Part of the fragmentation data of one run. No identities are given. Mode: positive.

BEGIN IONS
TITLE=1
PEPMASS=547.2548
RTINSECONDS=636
123.040 4
134.061 4
155.081 2
159.115 3
164.156 3
171.040 2
183.079 3
184.034 3
185.042 3
187.019 4
189.076 3
201.034 2
207.101 3
211.074 5
213.040 3
214.046 4
217.068 4
221.123 3
223.093 3
241.066 3
241.149 2
245.057 3
252.172 5
258.035 12
273.057 100
274.021 3
274.061 24
275.058 5
281.135 3
313.280 2
321.137 3
430.259 2
544.277 4
545.276 2
545.417 2
547.259 7
END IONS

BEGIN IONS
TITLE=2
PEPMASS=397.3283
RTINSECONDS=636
91.052 2
109.101 3
115.076 2
121.065 2
131.087 2
137.063 2
147.113 2
151.144 2
159.114 2
161.131 3
162.093 2
164.082 2
167.060 2
191.107 2
213.055 3
228.071 2
246.040 2
267.107 3
291.053 2
293.077 2
296.291 2
314.090 3
328.192 3
331.046 2
337.166 2
360.275 2
363.341 2
363.825 2
372.206 3
377.321 2
377.764 3
378.752 3
386.128 3
395.193 3
395.324 4
397.329 100
END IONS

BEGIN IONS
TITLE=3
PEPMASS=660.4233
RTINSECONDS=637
121.026 6
161.130 3
167.068 3
180.080 4
181.089 14
184.106 4
196.111 27
197.114 5
212.007 3
217.082 3
224.105 4
225.110 3
228.134 7
229.139 2
238.158 3
246.152 3
256.094 5
266.147 3
281.069 3
294.950 3
306.145 47
307.149 7
351.222 7
377.266 19
378.265 11
397.180 3
405.298 23
406.298 6
407.231 5
424.249 3
442.265 3
500.171 27
501.164 8
641.443 3
657.369 3
660.422 100
END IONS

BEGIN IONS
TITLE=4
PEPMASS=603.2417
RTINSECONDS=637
125.058 3
197.092 2
225.051 4
243.007 2
257.075 3
265.081 4
267.025 3
267.062 100
268.065 18
269.069 3
280.076 5
281.077 6
310.068 2
310.105 9
313.052 14
314.062 4
345.243 9
346.242 5
363.030 5
585.231 4
586.241 2
600.407 2
601.225 3
603.242 20
END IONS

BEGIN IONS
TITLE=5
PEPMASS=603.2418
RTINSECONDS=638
243.173 3
257.079 2
265.087 6
267.062 100
268.064 16
280.066 4
281.079 4
313.050 20
314.054 3
338.097 2
345.240 5
363.031 2
585.236 5
601.386 2
603.242 14
END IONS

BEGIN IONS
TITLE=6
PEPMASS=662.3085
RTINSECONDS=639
121.029 5
181.088 2
184.013 3
199.001 4
212.009 7
213.014 4
228.134 17
246.143 2
251.066 6
256.095 5
257.083 2
267.061 3
268.068 3
269.079 2
289.183 2
306.140 2
351.212 2
360.043 2
377.263 3
405.298 64
406.302 19
407.306 4
416.113 5
417.116 3
432.106 7
433.105 3
434.116 2
484.170 6
500.166 57
501.172 11
502.175 4
645.489 2
659.296 2
659.466 3
660.424 13
662.309 100
END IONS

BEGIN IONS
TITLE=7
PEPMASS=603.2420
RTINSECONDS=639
135.115 17
150.056 6
190.113 6
203.079 8
211.119 8
227.034 7
229.030 7
229.079 9
232.110 9
245.082 7
246.077 7
267.061 100
268.063 26
275.201 8
276.027 6
280.072 8
281.078 16
310.107 21
313.050 19
321.244 7
338.101 23
345.234 10
346.241 7
349.228 7
357.235 8
411.277 14
411.779 10
412.279 17
412.774 8
431.188 14
582.406 7
583.407 9
585.220 14
600.471 6
601.282 7
603.247 27
END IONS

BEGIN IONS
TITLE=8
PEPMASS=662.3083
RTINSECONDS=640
121.028 3
212.008 2
228.135 3
280.135 2
405.298 100
406.300 17
407.234 2
407.298 2
500.163 10
660.415 2
660.460 3
662.309 22
END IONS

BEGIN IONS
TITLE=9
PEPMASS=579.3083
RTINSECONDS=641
79.055 1
108.053 1
121.031 1
121.100 1
147.045 9
187.038 1
189.979 1
203.071 2
205.121 1
228.182 1
229.087 1
235.134 1
265.028 1
265.084 19
266.086 4
283.094 1
289.059 1
317.206 2
319.116 1
337.216 2
338.216 1
349.141 4
350.147 2
353.302 1
354.131 1
414.257 1
419.192 1
479.349 1
521.278 1
549.288 1
561.309 1
577.277 3
577.406 2
577.449 1
577.518 1
579.307 100
END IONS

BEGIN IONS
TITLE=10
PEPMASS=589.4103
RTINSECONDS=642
81.030 6
83.085 5
91.053 4
98.985 4
117.037 4
121.027 22
122.029 8
123.036 6
125.057 7
145.028 12
177.055 100
178.056 17
205.052 9
229.083 4
243.173 6
265.084 7
267.095 4
281.093 4
310.098 10
311.113 8
314.065 4
331.180 4
338.102 12
339.107 4
340.112 6
345.243 17
346.250 7
349.146 8
367.179 4
379.249 5
431.655 5
586.381 5
587.253 26
587.381 5
587.455 8
589.412 66
END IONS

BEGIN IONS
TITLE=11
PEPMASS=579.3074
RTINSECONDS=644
121.028 2
175.038 1
203.072 1
229.082 1
265.082 13
266.084 3
337.207 1
340.119 1
349.139 3
350.145 1
354.134 1
417.206 1
449.236 1
461.232 1
463.208 1
477.245 1
561.288 6
562.290 2
563.305 1
577.287 3
577.411 1
577.442 1
577.519 1
579.308 100
END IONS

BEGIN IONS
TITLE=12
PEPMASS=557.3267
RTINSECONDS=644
95.084 22
189.051 15
193.091 16
203.033 37
229.084 12
235.129 13
256.131 31
263.106 14
264.082 13
267.099 21
273.214 16
277.080 13
279.102 49
281.083 14
297.218 28
305.114 12
306.121 16
317.111 12
326.260 15
333.112 14
339.107 15
340.133 14
375.251 14
381.191 17
387.195 14
398.185 12
451.230 14
511.305 17
512.325 14
521.317 32
539.318 100
540.324 41
554.343 24
555.294 23
555.367 28
555.404 23
END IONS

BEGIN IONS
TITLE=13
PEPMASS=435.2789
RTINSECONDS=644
119.090 8
130.046 8
132.076 9
157.099 10
175.007 7
180.082 11
181.088 10
182.099 11
183.097 8
195.106 26
196.109 30
197.118 13
205.125 7
205.156 8
213.056 9
229.084 11
234.126 8
245.105 8
252.174 77
253.178 13
257.103 11
258.110 10
260.019 9
262.155 17
270.113 8
277.150 19
301.183 9
323.152 12
337.197 8
349.141 9
379.170 8
379.218 100
380.223 23
415.274 10
433.293 10
435.284 66
END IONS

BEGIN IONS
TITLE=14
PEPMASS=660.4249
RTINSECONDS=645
81.068 18
83.086 14
111.081 13
123.046 9
159.119 12
181.086 24
196.114 57
197.119 9
197.146 9
227.079 19
252.173 11
259.097 9
306.145 43
307.161 15
311.252 14
324.165 9
351.241 9
377.269 26
378.265 11
379.270 13
401.344 12
403.191 32
405.299 20
405.339 9
407.247 10
425.732 9
498.714 9
509.312 10
509.363 11
533.377 12
597.408 9
640.271 9
643.450 13
657.428 9
658.338 18
660.426 100
END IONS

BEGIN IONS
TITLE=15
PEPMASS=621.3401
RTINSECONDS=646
101.095 5
147.088 6
148.118 5
157.105 4
182.976 5
211.140 7
217.084 4
217.123 14
219.135 6
231.116 7
232.185 5
238.164 6
239.138 4
247.077 6
259.096 5
265.079 5
276.132 5
285.065 6
309.144 4
329.221 5
357.195 5
377.219 6
377.269 53
378.273 10
379.262 6
398.392 6
433.323 5
496.283 6
540.007 5
550.236 12
602.404 5
618.368 5
619.343 6
619.366 6
619.441 8
621.338 100
END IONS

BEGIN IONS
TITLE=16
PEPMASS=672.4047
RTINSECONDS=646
98.067 3
119.085 7
125.055 5
159.118 4
173.130 3
177.127 7
182.096 3
209.113 4
222.124 4
229.088 3
267.051 4
286.152 5
294.156 3
307.069 3
310.113 3
319.219 3
345.244 12
346.215 10
347.178 3
347.219 6
349.138 17
350.153 4
351.162 4
393.254 3
412.299 3
428.304 4
430.312 100
431.314 32
432.327 3
669.419 5
669.467 13
670.299 7
670.346 3
670.408 4
670.469 8
672.396 19
END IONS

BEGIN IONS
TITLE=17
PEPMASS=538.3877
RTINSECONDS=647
121.027 100
121.101 4
122.031 16
168.085 8
171.066 4
180.077 10
181.088 48
183.106 8
184.111 9
189.091 14
194.097 17
196.111 82
197.114 9
206.097 4
208.109 4
218.095 7
220.107 4
223.134 5
224.106 6
225.111 6
226.123 12
232.117 5
233.120 9
236.141 8
238.157 8
248.141 17
263.156 6
266.155 62
267.154 13
268.174 4
272.062 7
280.128 5
281.081 17
284.166 20
521.405 9
538.383 6
END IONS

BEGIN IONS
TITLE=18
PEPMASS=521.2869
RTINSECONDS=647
101.063 3
119.049 2
121.023 2
142.899 3
158.088 2
181.087 3
182.096 4
184.110 5
189.086 3
196.106 5
197.112 4
200.155 3
203.071 11
221.119 3
232.113 4
236.143 6
239.093 3
247.097 3
252.176 10
253.172 7
261.099 3
265.084 9
266.162 3
267.063 14
268.066 4
274.071 5
281.082 4
285.070 4
300.066 3
303.159 5
308.124 3
500.322 3
519.244 4
519.335 26
519.399 4
521.289 100
END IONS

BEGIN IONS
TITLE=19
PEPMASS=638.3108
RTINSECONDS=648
122.062 9
133.052 12
142.066 7
143.069 9
166.048 14
175.038 25
181.089 12
187.037 16
187.074 14
188.080 8
203.070 55
204.074 13
229.087 8
230.085 7
232.096 82
233.100 14
383.157 8
394.238 100
395.211 9
395.243 22
396.247 10
407.222 9
415.191 8
430.214 8
443.212 9
459.213 10
460.222 7
473.232 12
476.205 14
485.235 8
559.269 56
560.277 13
619.294 22
620.297 9
635.499 9
638.305 56
END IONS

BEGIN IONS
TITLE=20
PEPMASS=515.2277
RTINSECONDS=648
79.054 4
99.078 5
101.057 5
123.039 7
137.057 6
137.100 4
183.106 6
196.111 7
198.127 12
203.067 12
206.100 5
214.014 5
219.096 8
229.086 5
236.140 9
244.059 6
250.160 8
252.174 90
253.173 6
259.093 13
265.080 5
266.161 5
267.060 5
268.069 8
268.174 4
274.069 7
282.084 5
306.211 5
313.272 7
332.204 6
333.202 6
345.245 6
389.207 5
512.500 11
513.522 5
515.228 100
END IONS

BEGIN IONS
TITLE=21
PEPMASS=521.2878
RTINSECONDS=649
142.063 6
168.079 8
180.083 5
181.086 15
183.037 5
187.037 6
194.096 11
197.119 10
198.126 9
203.072 8
205.095 6
206.096 6
208.059 6
212.108 9
236.145 23
237.148 7
238.157 5
239.086 7
247.097 6
247.133 5
252.176 25
253.178 10
257.062 5
265.087 21
266.095 8
267.061 13
267.164 6
268.167 19
269.173 8
281.076 9
323.152 9
380.219 8
451.277 5
519.185 6
519.335 100
521.291 91
END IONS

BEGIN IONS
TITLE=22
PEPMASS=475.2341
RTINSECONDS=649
121.028 3
123.040 3
155.086 6
167.085 5
175.036 4
183.078 9
190.011 3
203.038 6
207.060 3
211.073 21
212.077 7
215.029 5
215.066 8
227.069 11
228.079 5
229.048 6
242.095 31
243.099 11
245.108 4
251.068 20
257.081 17
259.096 11
260.083 3
260.103 4
271.094 9
273.057 10
313.142 100
314.147 20
315.151 10
417.212 14
418.206 4
419.328 3
473.170 4
473.223 5
473.272 43
475.236 22
END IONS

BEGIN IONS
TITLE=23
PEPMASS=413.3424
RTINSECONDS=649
81.069 9
93.067 10
95.084 11
112.117 8
119.084 9
121.064 14
123.099 8
123.118 12
125.057 8
131.084 22
136.120 9
139.075 11
142.082 11
145.101 15
148.087 8
150.089 9
155.139 12
162.136 9
171.117 16
186.141 10
195.068 8
197.142 10
203.141 10
211.145 10
213.053 15
239.164 9
243.149 8
253.197 12
269.184 10
296.242 9
302.210 8
313.255 8
335.145 9
345.237 10
395.325 19
413.344 100
END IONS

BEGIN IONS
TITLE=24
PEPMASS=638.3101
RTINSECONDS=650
163.150 4
175.039 11
187.037 10
187.075 16
196.110 8
203.070 60
204.074 7
216.101 4
232.097 71
233.101 8
245.079 4
268.166 6
284.164 5
394.238 100
395.241 36
396.240 5
407.224 7
421.239 6
422.240 5
429.204 5
458.241 4
459.219 5
461.194 5
473.226 7
475.220 6
476.218 4
485.233 5
503.246 4
549.292 4
559.269 51
560.272 18
587.266 10
588.275 5
619.289 27
620.297 15
638.308 91
END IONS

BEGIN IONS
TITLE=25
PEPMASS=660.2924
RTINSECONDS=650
142.070 4
166.049 8
175.148 4
181.087 7
184.013 8
187.074 12
189.161 6
192.080 7
196.112 7
198.126 8
212.006 6
217.120 7
223.137 6
228.133 7
229.085 5
251.067 7
254.077 16
266.153 47
267.159 7
308.167 17
313.277 9
334.117 5
349.192 5
377.262 14
396.257 15
403.197 5
404.202 6
498.156 41
499.157 17
536.787 5
537.227 6
656.457 7
657.343 10
657.472 10
658.412 30
660.292 100
END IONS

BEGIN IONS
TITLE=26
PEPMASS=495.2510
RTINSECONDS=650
81.070 9
98.983 14
157.083 10
164.080 10
181.090 10
182.026 13
182.089 10
187.072 15
196.109 29
216.074 19
220.110 38
221.113 13
234.127 49
235.138 10
244.064 10
250.160 47
251.072 12
251.164 23
265.080 27
271.205 14
280.057 10
290.055 12
310.097 10
313.178 10
335.136 38
347.227 10
398.232 14
410.080 11
411.318 10
448.275 14
465.261 12
476.256 11
493.200 11
493.243 21
493.344 71
495.252 100
END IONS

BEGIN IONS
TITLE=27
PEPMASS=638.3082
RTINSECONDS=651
175.036 7
187.038 4
187.075 10
203.070 38
232.096 32
233.099 7
268.171 5
284.158 4
394.238 72
395.239 23
407.224 10
421.236 7
422.242 5
430.210 5
444.232 5
458.243 6
459.221 6
473.234 10
474.234 4
475.211 4
476.219 5
485.233 8
486.221 5
487.215 4
499.211 4
503.243 9
531.234 5
559.270 72
560.273 23
561.279 6
587.264 14
588.269 7
619.291 58
620.293 15
621.294 5
638.307 100
END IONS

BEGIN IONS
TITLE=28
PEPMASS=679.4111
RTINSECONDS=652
121.027 37
121.100 5
147.082 3
161.132 3
163.151 4
166.050 16
168.078 4
180.080 10
181.087 90
182.091 14
183.112 4
184.110 3
189.093 4
192.079 3
194.094 4
195.104 6
196.111 81
197.116 19
210.128 7
220.102 4
224.107 4
236.148 3
238.157 5
240.137 7
248.145 8
250.149 3
260.206 3
266.153 5
269.081 3
302.152 6
330.147 3
349.148 3
661.412 5
676.456 5
677.451 6
679.410 100
END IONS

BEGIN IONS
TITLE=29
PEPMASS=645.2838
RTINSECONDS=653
121.028 6
133.086 11
162.062 7
178.046 7
185.028 5
194.128 6
196.056 5
212.040 6
218.132 7
230.085 10
246.113 5
253.108 9
255.119 6
257.078 6
259.100 10
265.085 16
266.143 6
269.176 9
289.090 6
317.014 6
375.242 6
385.280 6
403.188 14
461.203 8
467.354 6
473.190 6
505.267 6
517.339 10
517.399 8
599.977 6
627.277 7
642.422 76
642.923 57
643.239 6
643.423 31
645.284 100
END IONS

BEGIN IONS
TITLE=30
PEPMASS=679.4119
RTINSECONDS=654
121.028 26
122.030 4
133.100 2
159.120 2
161.131 3
166.050 10
167.074 2
168.074 2
180.080 7
181.088 38
182.091 9
183.101 2
195.106 2
196.112 54
197.115 7
198.121 2
202.086 2
206.085 2
210.127 4
220.100 3
230.120 2
236.142 2
240.136 4
266.157 4
284.164 5
330.153 6
350.150 3
396.263 2
398.207 3
448.288 3
482.282 4
661.387 2
676.392 2
676.449 4
677.492 8
679.413 100
END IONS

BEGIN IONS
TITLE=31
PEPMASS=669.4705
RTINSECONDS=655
121.082 2
125.056 5
135.114 2
161.133 2
165.071 2
177.088 2
179.107 2
227.026 5
257.111 2
263.127 2
317.210 11
319.224 4
333.167 2
333.205 12
334.207 2
335.255 2
345.240 14
346.245 5
347.235 2
349.140 9
373.233 10
374.235 4
375.257 5
389.228 5
397.028 2
408.273 2
416.255 2
428.295 4
507.185 3
665.472 2
665.965 3
666.429 6
666.497 5
667.267 2
667.458 67
669.468 100
END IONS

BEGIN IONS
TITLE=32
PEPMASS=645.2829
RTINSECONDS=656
120.051 2
121.065 3
123.037 3
147.114 2
161.130 5
171.066 2
206.948 2
213.084 3
229.084 3
231.106 2
237.070 2
243.177 2
264.068 3
265.083 14
280.112 3
300.128 2
316.021 2
321.144 2
335.121 4
350.141 4
403.188 19
404.191 3
405.200 2
408.253 5
412.822 2
414.285 3
517.381 2
527.287 3
528.309 4
575.213 9
576.207 3
642.420 55
642.926 45
643.279 2
643.420 18
645.283 100
END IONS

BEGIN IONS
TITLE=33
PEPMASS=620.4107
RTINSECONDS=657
89.052 3
123.079 4
152.073 3
159.049 4
161.136 3
188.101 8
204.176 3
215.032 5
245.077 13
257.085 6
271.101 6
272.100 5
273.192 4
281.085 6
283.105 3
309.140 4
311.111 4
313.143 26
314.146 8
325.146 7
326.155 4
339.166 5
341.344 3
349.232 4
381.202 23
382.208 5
420.266 5
499.195 3
540.025 4
555.234 24
556.251 4
567.240 5
568.244 5
617.445 5
617.939 8
620.413 100
END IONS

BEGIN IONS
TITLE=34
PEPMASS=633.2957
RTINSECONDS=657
139.110 4
166.051 9
196.111 5
208.106 4
227.031 9
233.120 5
234.125 6
248.141 7
250.157 26
251.161 8
255.115 5
265.067 4
280.061 7
281.065 5
310.074 5
310.107 39
311.112 11
318.233 4
324.118 6
325.096 7
336.260 4
338.102 69
339.107 12
340.118 14
351.250 4
361.092 5
390.133 7
391.135 5
396.247 10
503.192 5
587.254 80
588.256 31
589.259 10
631.273 21
631.476 6
633.295 100
END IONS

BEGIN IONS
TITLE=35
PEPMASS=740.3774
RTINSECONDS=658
81.069 6
85.064 26
86.067 7
121.029 6
121.101 8
145.099 6
161.095 6
161.133 13
163.149 6
166.048 22
169.123 79
170.124 11
175.036 27
187.039 7
187.073 8
199.152 5
203.069 78
204.072 9
220.112 21
232.096 10
234.126 7
235.134 16
236.151 6
250.157 89
251.158 11
306.281 12
308.295 16
337.268 6
419.315 43
420.313 10
496.306 100
497.310 22
736.527 10
737.472 8
738.508 7
740.381 73
END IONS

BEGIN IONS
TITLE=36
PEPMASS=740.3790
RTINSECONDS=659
85.064 21
95.086 7
119.086 6
121.027 6
161.129 8
166.049 15
169.123 54
170.123 7
175.038 17
187.075 13
203.070 52
204.074 21
217.118 7
220.113 11
232.100 10
234.129 12
235.131 7
245.081 11
250.159 100
251.161 8
252.177 11
304.260 6
306.276 21
310.066 6
337.265 8
345.240 7
349.140 9
419.313 32
441.247 6
481.264 7
496.302 71
497.305 19
498.308 9
515.308 5
737.460 8
740.376 92
END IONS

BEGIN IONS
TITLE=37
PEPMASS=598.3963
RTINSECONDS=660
85.067 4
97.103 7
101.065 4
161.134 5
166.055 6
187.146 5
195.110 4
199.062 4
230.086 5
243.063 4
243.176 6
271.115 6
271.229 10
286.324 5
313.146 4
313.273 4
327.253 32
338.105 8
440.237 4
454.344 4
470.151 4
494.329 4
512.361 4
530.229 4
544.132 5
564.390 5
579.470 9
580.373 4
582.383 8
582.424 5
595.288 5
595.462 12
596.322 8
596.425 17
596.479 6
598.396 100
END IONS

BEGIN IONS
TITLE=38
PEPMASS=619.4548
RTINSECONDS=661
81.068 3
121.027 3
135.114 2
161.132 2
166.050 4
179.151 3
189.052 2
201.052 4
215.069 4
229.044 3
239.071 4
244.212 2
245.080 24
257.080 15
258.086 4
271.099 3
285.144 2
293.208 9
294.210 6
313.146 41
314.145 4
325.143 4
327.253 2
339.154 4
349.232 12
350.233 3
381.206 12
396.252 4
487.160 2
555.234 6
556.245 4
567.235 4
616.441 3
616.494 4
617.489 5
619.456 100
END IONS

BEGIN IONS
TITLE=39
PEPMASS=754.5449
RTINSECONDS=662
105.068 1
107.084 4
109.100 3
122.105 2
132.093 1
137.096 3
150.140 1
151.149 1
157.048 1
165.095 1
173.134 1
220.114 1
221.116 2
227.036 1
228.072 1
229.087 2
231.129 2
233.113 3
234.127 2
248.886 1
250.157 2
301.209 1
405.139 2
421.126 2
431.260 2
433.276 1
467.378 2
485.205 1
589.484 2
590.486 2
641.309 2
693.757 2
740.523 1
751.512 2
752.585 2
754.546 100
END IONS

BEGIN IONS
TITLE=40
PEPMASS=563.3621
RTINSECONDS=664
168.078 5
195.102 4
198.126 16
206.097 5
207.102 15
208.104 4
222.126 28
223.135 7
227.031 4
236.140 14
245.122 4
260.145 9
261.148 8
361.167 5
375.181 7
376.184 7
377.205 5
387.193 4
389.203 5
390.210 5
415.216 5
417.237 4
430.234 4
442.234 5
444.257 11
459.278 46
460.280 20
461.280 4
499.313 23
500.314 12
517.321 100
518.327 43
519.325 4
520.328 4
546.354 6
563.370 7
END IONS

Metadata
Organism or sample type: Citrus sinensis
MS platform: maXis 4G
Preparation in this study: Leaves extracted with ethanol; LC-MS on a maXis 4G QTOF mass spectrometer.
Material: leaf
Extract: ethanol
Method: maXis 4G LC-MS
Dataset: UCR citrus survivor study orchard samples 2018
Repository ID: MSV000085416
